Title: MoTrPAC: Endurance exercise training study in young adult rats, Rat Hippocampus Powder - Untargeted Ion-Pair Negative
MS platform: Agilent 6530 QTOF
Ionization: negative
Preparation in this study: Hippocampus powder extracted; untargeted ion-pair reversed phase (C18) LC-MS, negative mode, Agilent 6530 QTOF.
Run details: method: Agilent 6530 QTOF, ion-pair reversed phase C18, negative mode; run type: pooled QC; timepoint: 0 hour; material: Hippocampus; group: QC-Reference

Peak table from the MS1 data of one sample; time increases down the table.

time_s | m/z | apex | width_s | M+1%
77 | 866.160 | 2.1e3 | 4 | 22
77 | 616.130 | 1.7e3 | 3 | -
77 | 1123.259 | 1.3e3 | 4 | -
77 | 998.242 | 1.2e3 | 4 | -
77 | 375.154 | 1.1e3 | 5 | -
77 | 365.114 | 9.9e2 | 5 | -
77 | 304.071 | 8.0e2 | 4 | -
78 | 755.134 | 2.9e3 | 5 | -
78 | 115.921 | 2.4e3 | 4 | -
78 | 880.150 | 2.4e3 | 4 | -
78 | 918.206 | 2.3e3 | 4 | 29
78 | 1137.251 | 2.1e3 | 4 | -
78 | 1043.222 | 2.0e3 | 4 | -
78 | 786.121 | 1.8e3 | 4 | -
78 | 132.924 | 1.7e3 | 7 | -
78 | 1019.307 | 1.6e3 | 4 | -
78 | 1005.164 | 1.5e3 | 6 | -
78 | 911.132 | 1.4e3 | 5 | -
78 | 689.230 | 1.1e3 | 5 | -
78 | 1036.147 | 9.0e2 | 4 | -
78 | 1049.272 | 7.9e2 | 4 | -
79 | 387.165 | 2.0e3 | 5 | -
79 | 667.158 | 1.7e3 | 4 | -
79 | 242.960 | 1.5e3 | 6 | -
79 | 669.197 | 1.2e3 | 5 | -
79 | 346.093 | 1.2e3 | 6 | -
79 | 276.987 | 1.2e3 | 6 | -
79 | 474.114 | 1.2e3 | 5 | -
79 | 792.174 | 1.1e3 | 4 | -
79 | 564.216 | 1.0e3 | 5 | -
79 | 536.089 | 1.0e3 | 5 | -
79 | 917.190 | 8.8e2 | 5 | -
79 | 886.205 | 8.6e2 | 4 | -
80 | 1045.010 | 2.2e3 | 5 | -
80 | 628.176 | 1.3e3 | 5 | -
80 | 690.157 | 1.2e3 | 4 | -
81 | 452.139 | 1.4e3 | 4 | -
81 | 507.185 | 1.4e3 | 4 | -
81 | 1051.945 | 9.8e2 | 10 | -
82 | 1081.935 | 1.1e3 | 5 | -
